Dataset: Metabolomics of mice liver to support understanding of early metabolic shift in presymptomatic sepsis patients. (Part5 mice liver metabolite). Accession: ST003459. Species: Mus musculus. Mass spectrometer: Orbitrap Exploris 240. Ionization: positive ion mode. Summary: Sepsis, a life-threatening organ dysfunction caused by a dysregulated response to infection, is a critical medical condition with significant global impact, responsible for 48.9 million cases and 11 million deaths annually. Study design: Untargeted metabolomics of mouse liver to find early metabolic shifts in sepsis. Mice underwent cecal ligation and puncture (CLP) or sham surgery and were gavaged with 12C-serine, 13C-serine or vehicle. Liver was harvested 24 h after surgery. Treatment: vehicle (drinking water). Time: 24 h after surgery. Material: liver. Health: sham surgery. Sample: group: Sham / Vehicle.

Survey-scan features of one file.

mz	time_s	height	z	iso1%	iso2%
263.103	365	5.2e5	-	-	-
435.271	365	4.4e5	-	-	-
407.265	365	4.4e5	-	-	-
471.256	365	4.3e5	-	-	-
515.282	365	4.2e5	1	50	-
729.415	365	4.2e5	-	-	-
717.434	365	4.0e5	2	94	-
572.313	365	3.7e5	3	83	-
537.265	365	3.3e5	-	-	-
361.208	365	2.5e5	-	-	-
447.738	365	2.4e5	-	-	-
621.689	365	2.0e5	-	-	-
536.625	365	2.0e5	-	-	-
598.794	365	1.9e5	2	82	-
371.229	365	1.8e5	-	-	-
406.901	365	1.9e6	3	65	-
354.889	365	1.5e6	3	48	-
449.258	365	1.3e6	3	59	-
300.199	365	1.2e6	2	34	-
673.383	365	6.8e5	2	73	-
614.343	365	6.6e5	3	90	-
531.830	365	5.4e5	-	-	-
511.250	365	4.1e5	-	-	-
407.779	365	3.5e5	-	-	-
844.995	365	3.4e5	2	81	-
386.719	365	3.3e5	-	-	-
320.164	365	2.8e5	-	-	-
336.159	365	2.0e5	-	-	-
545.340	365	2.0e5	-	-	-
599.390	366	9.4e5	1	38	-
710.397	366	7.6e5	2	66	-
586.339	366	6.1e5	2	69	-
473.934	366	5.5e5	3	72	-
595.992	366	5.1e5	3	72	-
580.661	366	3.8e5	3	92	-
646.338	366	2.6e5	3	92	-
318.203	366	2.0e5	-	-	-
294.145	367	1.7e6	1	14	-
332.218	367	1.3e6	-	-	-
383.222	367	1.2e6	3	57	-
573.835	367	1.2e6	-	-	-
359.265	367	8.0e5	-	-	-
247.165	367	6.0e5	-	-	-
587.344	367	5.6e5	3	57	-
326.168	367	4.9e5	-	-	-
274.213	367	4.4e5	-	-	-
135.102	367	4.0e5	-	-	-
117.091	367	2.9e5	-	-	-
388.254	367	2.9e5	-	-	-
544.279	367	2.8e5	2	72	-
277.118	367	2.7e5	-	-	-
316.127	367	2.3e5	-	-	-
158.118	367	2.1e5	-	-	-
354.200	367	1.9e5	-	-	-
157.083	367	1.9e5	-	-	-
497.277	367	1.8e5	-	-	-
601.331	367	1.4e6	2	54	-
676.357	367	9.4e5	2	63	-
502.290	367	8.1e5	2	52	-
223.108	367	7.8e5	-	-	-
225.121	367	7.0e5	-	-	-
393.222	367	6.5e5	2	35	-
427.257	367	5.7e5	-	-	-
222.149	367	3.5e5	-	-	-
348.177	367	3.2e5	-	-	-
113.096	367	2.8e5	-	-	-
322.176	367	2.7e5	-	-	-
667.027	367	2.6e5	-	-	-
466.265	367	2.4e5	-	-	-
86.096	368	1.7e6	-	-	-
401.251	368	1.4e6	-	-	-
203.139	368	9.7e5	-	-	-
257.093	368	9.3e5	-	-	-
484.733	368	8.4e5	2	47	-
395.732	368	7.8e5	-	-	-
164.074	368	7.5e5	-	-	-
276.134	368	6.6e5	-	-	-
670.020	368	5.8e5	3	127	-
458.309	368	5.8e5	1	27	-
715.882	368	3.7e5	-	-	-
279.101	368	3.2e5	-	-	-
285.124	368	2.8e5	-	-	-
727.373	368	2.8e5	-	-	-
378.203	368	2.7e5	-	-	-
418.195	368	2.7e5	-	-	-
703.039	368	2.6e5	-	-	-
629.335	368	2.2e5	-	-	-
570.640	368	2.0e5	-	-	-
642.698	368	2.0e5	-	-	-
474.292	369	1.7e6	1	21	-
536.264	369	9.8e5	2	53	-
262.119	369	7.7e5	-	-	-
640.839	369	7.6e5	2	66	-
516.759	369	6.0e5	2	61	-
314.181	369	5.2e5	-	-	-
705.394	369	5.0e5	-	-	-
598.016	369	4.8e5	3	82	-
132.102	369	3.0e5	-	-	-
245.092	369	2.9e5	-	-	-
435.592	369	2.9e5	-	-	-
366.202	369	2.8e5	-	-	-
297.154	369	2.6e5	-	-	-
448.764	369	2.6e5	-	-	-
449.015	369	2.5e5	-	-	-
552.711	369	1.4e6	-	-	-
253.152	369	1.4e6	-	-	-
545.818	369	1.2e6	2	61	-
677.389	369	1.2e6	3	100	-
552.912	369	1.1e6	-	-	-
283.129	369	8.7e5	-	-	-
552.511	369	8.6e5	-	-	-
920.179	369	8.3e5	3	127	-
508.544	369	7.5e5	-	-	-
628.360	369	7.5e5	2	83	-
227.079	369	7.3e5	-	-	-
387.296	369	7.2e5	-	-	-
417.235	369	6.6e5	-	-	-
302.207	369	6.4e5	-	-	-
352.187	369	5.9e5	-	-	-
461.334	369	5.4e5	-	-	-
553.112	369	5.0e5	-	-	-
146.060	369	4.9e5	-	-	-
644.336	369	4.4e5	-	-	-
696.383	369	4.3e5	-	-	-
696.132	369	4.0e5	-	-	-
400.201	369	3.8e5	-	-	-
508.795	369	3.7e5	-	-	-
130.086	369	3.6e5	-	-	-
759.748	369	3.5e5	3	113	-
72.081	369	3.1e5	-	-	-
305.111	369	3.0e5	-	-	-
405.217	369	2.8e5	-	-	-
703.865	369	2.2e5	-	-	-
185.165	369	2.1e5	-	-	-
704.116	369	1.9e5	-	-	-
465.798	370	1.9e6	2	42	-
588.852	370	1.6e6	2	64	-
368.229	370	1.5e6	1	17	-
708.076	370	9.1e5	3	109	-
328.732	370	6.7e5	-	-	-
570.314	370	6.4e5	-	-	-
400.880	370	5.8e5	-	-	-
418.710	370	5.3e5	-	-	-
199.058	370	4.9e5	-	-	-
487.324	370	4.7e5	-	-	-
531.560	370	4.3e5	-	-	-
528.279	370	3.9e5	-	-	-
201.123	370	3.4e5	-	-	-
570.063	370	3.2e5	2	91	-
554.797	370	3.1e5	-	-	-
698.421	370	3.1e5	3	148	-
527.780	370	2.3e5	-	-	-
712.899	370	2.2e5	-	-	-
251.137	370	1.9e5	-	-	-
192.069	371	1.7e6	-	-	-
415.748	371	1.3e6	2	42	-
144.066	371	1.3e6	-	-	-
117.055	371	1.2e6	-	-	-
324.155	371	9.9e5	-	-	-
645.365	371	8.6e5	2	53	-
312.153	371	7.8e5	-	-	-
214.051	371	7.8e5	-	-	-
174.058	371	7.5e5	-	-	-
290.171	371	6.8e5	-	-	-
434.256	371	5.6e5	-	-	-
575.768	371	5.1e5	2	82	-
253.118	371	4.4e5	-	-	-
150.058	371	4.3e5	-	-	-
592.017	371	4.0e5	3	119	-
104.053	371	4.0e5	-	-	-
269.147	371	3.9e5	-	-	-
531.308	371	3.5e5	2	79	-
712.144	371	3.0e5	-	-	-
617.836	371	2.4e5	-	-	-
166.086	371	1.6e6	-	-	-
274.176	371	1.2e6	-	-	-
259.105	371	1.1e6	-	-	-
551.293	371	9.6e5	-	-	-
296.158	371	7.7e5	-	-	-
527.805	371	7.5e5	2	63	-
453.930	371	6.6e5	3	83	-
185.128	371	5.2e5	-	-	-
344.878	371	4.8e5	3	74	-
605.838	371	3.9e5	2	61	-
209.138	371	3.6e5	-	-	-
635.692	371	3.1e5	3	159	-
763.447	371	2.8e5	-	-	-
592.563	371	2.0e5	-	-	-
594.846	372	1.7e6	2	54	-
410.719	372	6.5e5	2	55	-
523.324	372	5.5e5	-	-	-
692.917	372	3.7e5	-	-	-
294.145	372	3.7e5	-	-	-
779.472	372	3.2e5	-	-	-
499.324	372	3.0e5	-	-	-
243.134	372	2.4e5	-	-	-
584.352	372	2.0e5	-	-	-
373.245	372	1.9e5	-	-	-
462.890	373	1.4e6	3	78	-
693.831	373	1.2e6	2	69	-
599.390	373	1.0e6	1	40	-
265.122	373	9.3e5	-	-	-
472.324	373	8.9e5	-	-	-
478.264	373	7.4e5	-	-	-
638.162	373	4.1e5	-	-	-
593.344	373	3.8e5	3	115	-
562.995	373	3.4e5	3	98	-
669.709	373	2.3e5	-	-	-
357.213	373	2.1e5	-	-	-
391.237	373	1.8e5	-	-	-
509.793	373	1.9e6	2	56	-
616.855	373	1.4e6	2	55	-
289.116	373	9.2e5	-	-	-
411.573	373	6.0e5	3	60	-
408.740	373	5.4e5	-	-	-
233.150	373	5.2e5	-	-	-
305.161	373	4.4e5	-	-	-
658.314	373	4.4e5	2	67	-
549.986	373	4.3e5	3	77	-
535.064	373	4.2e5	-	-	-
520.784	373	3.9e5	2	48	-
712.748	373	3.5e5	3	117	-
335.218	373	3.4e5	-	-	-
439.211	373	3.1e5	3	74	-
328.708	373	3.1e5	-	-	-
389.239	373	2.3e5	-	-	-
374.238	373	2.2e5	-	-	-
346.137	374	1.8e6	-	-	-
588.073	374	9.6e5	2	38	-
587.822	374	8.6e5	2	102	-
415.261	374	7.9e5	-	-	-
647.398	374	6.8e5	3	141	-
635.368	374	5.1e5	2	59	-
783.427	374	4.7e5	3	116	-
534.813	374	4.6e5	2	72	-
491.250	374	4.4e5	-	-	-
312.153	374	4.1e5	-	-	-
290.171	374	3.5e5	-	-	-
764.389	374	3.3e5	-	-	-
113.060	374	3.1e5	-	-	-
585.815	374	2.9e5	-	-	-
764.139	374	2.4e5	-	-	-
822.218	375	1.7e6	2	54	-
658.377	375	1.6e6	-	-	-
822.468	375	1.6e6	-	-	-
657.775	375	1.4e6	1	32	-
529.651	375	1.4e6	3	77	-
380.229	375	1.1e6	2	37	-
548.648	375	8.8e5	-	-	-
548.481	375	8.3e5	3	55	-
821.967	375	8.2e5	1	63	-
343.198	375	6.8e5	-	-	-
658.577	375	6.5e5	-	-	-
442.790	375	5.2e5	-	-	-
288.155	375	4.0e5	-	-	-
793.973	375	3.8e5	2	102	-
310.137	375	3.5e5	-	-	-
668.959	375	2.5e5	-	-	-
662.373	375	2.1e5	-	-	-
332.182	375	2.0e5	-	-	-
274.176	375	1.2e6	-	-	-
715.364	375	1.1e6	2	66	-
296.158	375	9.4e5	-	-	-
332.218	375	7.7e5	-	-	-
185.128	375	5.3e5	-	-	-
349.550	375	4.8e5	3	52	-
354.200	375	4.4e5	-	-	-
548.315	375	4.2e5	2	110	-
530.293	375	3.6e5	-	-	-
314.208	375	3.6e5	-	-	-
419.740	375	3.2e5	2	67	-
378.724	375	3.1e5	-	-	-
372.187	375	3.0e5	-	-	-
614.797	375	2.7e5	-	-	-
561.314	375	2.5e5	-	-	-
410.200	375	2.2e5	-	-	-
354.706	376	1.0e6	-	-	-
508.272	376	1.0e6	3	101	-
419.244	376	9.1e5	1	24	-
581.337	376	8.7e5	2	79	-
297.144	376	6.8e5	-	-	-
523.293	376	6.8e5	2	60	-
637.356	376	5.7e5	-	-	-
708.405	376	5.0e5	-	-	-
761.904	376	4.9e5	-	-	-
482.204	376	2.9e5	-	-	-
579.325	376	2.1e5	-	-	-
282.142	376	2.0e5	-	-	-
397.742	376	2.0e5	-	-	-
147.076	377	1.1e6	-	-	-
320.128	377	1.0e6	-	-	-
484.259	377	7.3e5	-	-	-
342.110	377	6.2e5	-	-	-
536.809	377	4.9e5	-	-	-
524.270	377	3.8e5	-	-	-
209.138	377	3.3e5	-	-	-
586.994	377	2.4e5	-	-	-
215.139	377	9.2e5	-	-	-
581.988	377	8.9e5	3	98	-
632.309	377	7.1e5	2	70	-
362.218	377	6.2e5	-	-	-
69.045	377	5.4e5	-	-	-
329.218	377	5.2e5	-	-	-
463.775	377	4.8e5	-	-	-
694.784	377	4.3e5	-	-	-
689.025	377	3.5e5	3	132	-
683.366	377	3.3e5	-	-	-
612.092	377	2.9e5	-	-	-
187.144	377	2.8e5	-	-	-
446.743	377	2.6e5	-	-	-
612.343	377	2.4e5	-	-	-
275.160	378	1.6e6	-	-	-
625.003	378	1.5e6	3	92	-
575.491	378	1.4e6	3	167	-
606.323	378	1.3e6	2	54	-
750.373	378	1.2e6	-	-	-
648.682	378	1.1e6	3	103	-
520.964	378	1.0e6	3	83	-
701.573	378	8.8e5	-	-	-
695.185	378	8.4e5	-	-	-
694.985	378	8.0e5	-	-	-
527.355	378	6.8e5	-	-	-
293.150	378	6.7e5	-	-	-
701.374	378	6.6e5	-	-	-
358.207	378	5.9e5	-	-	-
482.774	378	5.7e5	-	-	-
695.386	378	5.4e5	-	-	-
707.713	378	5.4e5	-	-	-
701.773	378	4.4e5	-	-	-
868.729	378	4.3e5	-	-	-
868.479	378	4.0e5	-	-	-
876.714	378	3.9e5	-	-	-
478.606	378	3.6e5	-	-	-
227.175	378	3.3e5	-	-	-
321.851	378	3.3e5	-	-	-
722.407	379	1.3e6	2	85	-
534.262	379	1.1e6	2	68	-
441.788	379	1.1e6	2	44	-
337.203	379	1.0e6	-	-	-
808.450	379	7.4e5	2	87	-
486.309	379	6.8e5	3	66	-
629.675	379	6.0e5	3	119	-
505.620	379	5.2e5	3	118	-
386.246	379	5.0e5	-	-	-
185.165	379	4.4e5	-	-	-
758.885	379	4.3e5	-	-	-
728.959	379	4.1e5	-	-	-
566.336	379	4.0e5	-	-	-
758.428	379	2.9e5	-	-	-
526.967	379	2.6e5	-	-	-
294.861	379	2.2e5	-	-	-
872.477	379	2.1e5	-	-	-
624.676	379	2.0e5	-	-	-
500.356	379	1.9e6	-	-	-
308.161	379	1.7e6	-	-	-
483.315	379	1.6e6	-	-	-
72.081	379	1.4e6	-	-	-
467.562	379	1.2e6	3	72	-
704.796	379	1.0e6	-	-	-
704.996	379	1.0e6	-	-	-
880.993	379	9.9e5	-	-	-
642.315	379	9.7e5	2	60	-
880.742	379	9.1e5	-	-	-
289.116	379	8.1e5	-	-	-
546.965	379	7.6e5	3	84	-
554.313	379	7.1e5	3	96	-
700.839	379	5.9e5	3	73	-
239.137	379	5.7e5	-	-	-
705.197	379	5.7e5	-	-	-
330.143	379	5.5e5	-	-	-
300.192	379	4.9e5	-	-	-
673.039	379	4.7e5	3	94	-
705.399	379	4.6e5	-	-	-
587.497	379	4.2e5	-	-	-
132.102	379	4.0e5	-	-	-
534.657	379	4.0e5	-	-	-
331.095	379	3.0e5	-	-	-
169.086	379	2.3e5	-	-	-
511.630	379	2.2e5	3	109	-
596.789	379	2.1e5	-	-	-
373.245	379	1.8e5	-	-	-
750.879	380	1.1e6	2	72	-
612.845	380	1.1e6	2	56	-
295.165	380	1.0e6	-	-	-
659.613	380	9.0e5	2	41	-
380.218	380	7.9e5	-	-	-
409.208	380	7.2e5	-	-	-
392.182	380	5.4e5	-	-	-
235.670	380	4.8e5	-	-	-
470.334	380	4.4e5	-	-	-
269.095	380	3.1e5	-	-	-
587.330	380	2.1e5	3	130	-
130.159	381	1.7e6	-	-	-
259.105	381	1.4e6	-	-	-
120.081	381	1.2e6	-	-	-
353.722	381	7.1e5	-	-	-
390.248	381	5.3e5	-	-	-
458.309	381	4.5e5	-	-	-
372.214	381	4.4e5	-	-	-
557.946	381	4.2e5	-	-	-
